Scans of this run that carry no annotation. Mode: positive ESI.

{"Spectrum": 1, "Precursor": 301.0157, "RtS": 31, "mz": [299.122, 299.088, 282.092, 223.061, 222.062, 221.059, 219.037, 216.015, 204.034, 187.096, 186.092, 185.082, 183.149, 178.080, 177.026, 152.070, 128.008, 123.007], "i": [5, 4, 8, 24, 8, 100, 11, 5, 6, 7, 39, 26, 4, 4, 6, 5, 6, 5]}

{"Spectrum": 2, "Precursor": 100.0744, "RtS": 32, "mz": [100.075, 83.048, 80.972], "i": [100, 7, 28]}

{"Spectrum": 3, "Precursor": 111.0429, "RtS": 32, "mz": [111.043, 98.010, 87.003, 77.998], "i": [100, 9, 24, 6]}

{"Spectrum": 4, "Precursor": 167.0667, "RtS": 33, "mz": [121.085, 120.081, 84.956], "i": [16, 100, 5]}

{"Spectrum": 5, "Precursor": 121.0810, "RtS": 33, "mz": [121.081, 103.055, 93.067], "i": [80, 100, 68]}

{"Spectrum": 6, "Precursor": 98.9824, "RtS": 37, "mz": [98.984, 87.008, 80.962, 80.916], "i": [100, 9, 7, 9]}

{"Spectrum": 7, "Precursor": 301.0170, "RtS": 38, "mz": [301.015, 223.055, 222.061, 221.059, 186.090, 185.083], "i": [16, 15, 9, 100, 25, 6]}

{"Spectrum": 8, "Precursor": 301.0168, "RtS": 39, "mz": [301.014, 299.148, 223.056, 222.068, 221.059, 204.033, 186.090, 185.082, 184.079, 108.067], "i": [25, 7, 16, 8, 100, 8, 42, 17, 4, 5]}

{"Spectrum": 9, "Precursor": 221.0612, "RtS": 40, "mz": [221.059, 206.091, 204.063, 199.021, 191.044, 186.090, 185.082, 184.073, 176.107, 175.076, 170.060, 169.963, 163.043, 158.075, 155.046, 144.064, 141.056, 109.028], "i": [100, 7, 6, 8, 6, 34, 14, 7, 15, 8, 7, 7, 7, 8, 7, 8, 8, 9]}

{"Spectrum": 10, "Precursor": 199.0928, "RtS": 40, "mz": [199.094, 197.056, 183.102, 182.072, 181.090, 165.010, 163.078, 161.042, 154.088, 152.981, 151.110, 139.075, 126.038, 123.043, 114.970, 110.077, 99.043, 97.067], "i": [100, 8, 10, 10, 18, 6, 6, 7, 6, 7, 9, 6, 6, 9, 6, 5, 19, 7]}

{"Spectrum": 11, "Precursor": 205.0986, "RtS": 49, "mz": [195.082, 188.071, 179.046, 176.970, 173.008, 171.070, 164.017, 162.097, 159.090, 158.080, 149.061, 146.061, 144.061, 133.007, 132.081, 117.056, 108.079, 85.029], "i": [5, 100, 8, 4, 4, 6, 6, 5, 11, 5, 6, 26, 4, 8, 6, 6, 5, 6]}

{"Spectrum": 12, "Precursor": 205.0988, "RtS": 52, "mz": [205.098, 188.071, 186.110, 163.074, 162.967, 159.092, 159.049, 146.061, 144.078, 143.066, 131.950, 115.053, 101.007, 83.048], "i": [12, 100, 4, 5, 5, 7, 4, 38, 9, 4, 4, 5, 4, 5]}

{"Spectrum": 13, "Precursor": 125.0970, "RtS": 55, "mz": [125.095, 112.038, 107.083, 97.065, 97.029, 91.947, 91.054, 84.957, 81.069], "i": [100, 5, 4, 9, 5, 7, 4, 8, 13]}

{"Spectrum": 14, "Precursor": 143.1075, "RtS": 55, "mz": [143.106, 126.094, 125.095, 107.085, 97.100, 85.063, 83.084], "i": [100, 3, 76, 20, 14, 24, 4]}

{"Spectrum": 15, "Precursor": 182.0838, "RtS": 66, "mz": [177.987, 168.033, 165.094, 159.971, 157.981, 154.943, 147.070, 144.021, 141.957, 133.035, 129.042, 115.051, 113.961, 106.943, 99.946, 97.971, 93.066, 88.933], "i": [32, 35, 58, 92, 57, 30, 30, 30, 100, 35, 44, 42, 64, 30, 53, 27, 27, 55]}

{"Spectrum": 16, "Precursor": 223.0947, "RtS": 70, "mz": [223.096, 217.045, 207.097, 206.081, 205.054, 183.974, 182.960, 180.081, 172.098, 159.116, 137.017, 136.081, 135.077, 131.973, 123.079, 107.084, 99.043, 85.060], "i": [100, 3, 9, 5, 5, 5, 3, 6, 4, 5, 5, 7, 3, 7, 4, 5, 7, 6]}

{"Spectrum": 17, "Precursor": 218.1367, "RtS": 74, "mz": [202.110, 201.109, 183.124, 183.102, 173.126, 172.088, 155.039, 152.069, 147.069, 146.059, 141.094, 137.103, 136.932, 133.019, 124.050, 119.083, 99.043], "i": [7, 27, 23, 100, 5, 7, 6, 7, 5, 6, 7, 8, 6, 6, 5, 5, 5]}

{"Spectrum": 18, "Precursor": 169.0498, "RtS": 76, "mz": [169.051, 152.968, 151.071, 143.104, 141.053, 140.055, 137.017, 136.010, 132.030, 130.021, 124.013, 116.963, 111.076, 110.066, 109.065, 109.025, 88.954, 88.024], "i": [100, 5, 6, 4, 10, 4, 5, 5, 8, 5, 4, 5, 5, 5, 6, 8, 6, 4]}

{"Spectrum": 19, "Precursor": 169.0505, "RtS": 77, "mz": [169.049, 164.984, 155.009, 152.078, 152.035, 150.063, 146.039, 145.000, 143.111, 141.054, 133.934, 129.056, 124.048, 123.077, 110.052, 109.018, 108.088, 99.045], "i": [100, 5, 5, 8, 6, 6, 5, 7, 7, 38, 5, 5, 7, 13, 5, 4, 5, 6]}

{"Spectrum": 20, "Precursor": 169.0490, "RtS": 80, "mz": [169.052, 159.918, 156.040, 153.056, 151.073, 143.989, 141.052, 128.983, 126.024, 123.043, 113.965, 111.008, 109.062, 109.025, 107.045, 100.988, 94.064, 81.035], "i": [100, 4, 5, 5, 12, 5, 28, 4, 8, 3, 3, 9, 7, 15, 5, 5, 4, 4]}

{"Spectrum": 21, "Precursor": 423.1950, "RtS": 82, "mz": [308.999, 300.079, 291.089, 225.110, 224.102, 223.095, 139.037], "i": [6, 4, 10, 40, 8, 100, 11]}

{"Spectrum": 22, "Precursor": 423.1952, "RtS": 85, "mz": [349.966, 323.123, 292.088, 291.084, 281.083, 242.747, 231.995, 226.112, 225.111, 224.100, 223.094, 221.076, 214.856, 189.911, 166.056, 165.051, 140.042, 139.041], "i": [6, 6, 7, 10, 6, 5, 7, 6, 25, 20, 100, 10, 6, 6, 6, 6, 5, 18]}

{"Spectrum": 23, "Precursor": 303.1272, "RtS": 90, "mz": [301.209, 288.056, 282.091, 280.068, 273.113, 210.932, 209.082, 199.062, 187.004, 186.073, 175.028, 158.082, 157.075, 139.061, 138.062, 137.090, 137.061, 125.070], "i": [8, 6, 8, 6, 13, 5, 5, 6, 5, 6, 9, 8, 5, 10, 7, 6, 100, 11]}

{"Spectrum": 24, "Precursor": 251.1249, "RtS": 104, "mz": [251.123, 245.033, 236.142, 233.970, 227.038, 220.079, 216.029, 215.086, 207.136, 198.122, 198.031, 187.044, 175.114, 169.122, 136.925, 133.062, 126.055, 115.954], "i": [100, 6, 6, 6, 6, 8, 8, 8, 5, 5, 10, 10, 7, 7, 5, 8, 7, 5]}

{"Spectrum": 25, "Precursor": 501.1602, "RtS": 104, "mz": [501.158, 499.107, 471.173, 410.123, 386.115, 351.099, 337.087, 329.033, 313.043, 307.101, 297.123, 285.166, 281.136, 268.064, 266.933, 213.023, 185.082, 137.060], "i": [100, 8, 8, 7, 9, 7, 9, 7, 8, 7, 7, 7, 7, 10, 9, 7, 7, 21]}

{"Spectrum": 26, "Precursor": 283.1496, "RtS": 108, "mz": [283.154, 281.131, 267.152, 265.136, 261.020, 260.031, 243.054, 241.942, 225.217, 219.029, 184.079, 177.093, 163.980, 159.000, 154.063, 149.048, 123.054, 115.051], "i": [100, 23, 12, 10, 7, 14, 8, 7, 10, 10, 10, 8, 9, 7, 8, 10, 9, 10]}

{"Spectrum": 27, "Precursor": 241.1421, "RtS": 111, "mz": [241.143, 228.058, 223.114, 214.935, 213.001, 195.106, 194.077, 188.919, 184.193, 181.161, 178.042, 161.099, 159.003, 157.085, 143.074, 121.050, 101.050, 97.025], "i": [100, 16, 8, 8, 7, 7, 8, 9, 7, 7, 11, 16, 7, 10, 10, 7, 7, 9]}

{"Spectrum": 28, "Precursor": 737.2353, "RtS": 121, "mz": [517.120, 501.155, 500.141, 499.158, 498.148, 403.090, 262.172, 259.064, 209.086, 185.081], "i": [11, 14, 5, 12, 100, 6, 4, 6, 6, 13]}

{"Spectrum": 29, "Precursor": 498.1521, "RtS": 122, "mz": [498.150, 317.123, 311.110, 299.115, 283.156, 281.099, 263.085, 251.123, 227.093, 209.081, 197.081, 186.085, 185.082, 153.054, 133.049, 115.038, 87.042], "i": [35, 14, 4, 10, 5, 14, 4, 4, 22, 17, 6, 14, 100, 12, 15, 7, 5]}

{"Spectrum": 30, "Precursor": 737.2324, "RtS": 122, "mz": [623.355, 518.134, 517.125, 502.079, 501.159, 499.172, 499.140, 498.653, 498.146, 479.293, 423.108, 403.104, 293.011, 283.162, 268.075, 197.966, 196.135, 185.086], "i": [6, 6, 19, 8, 11, 10, 10, 42, 100, 6, 6, 8, 7, 6, 6, 6, 7, 15]}
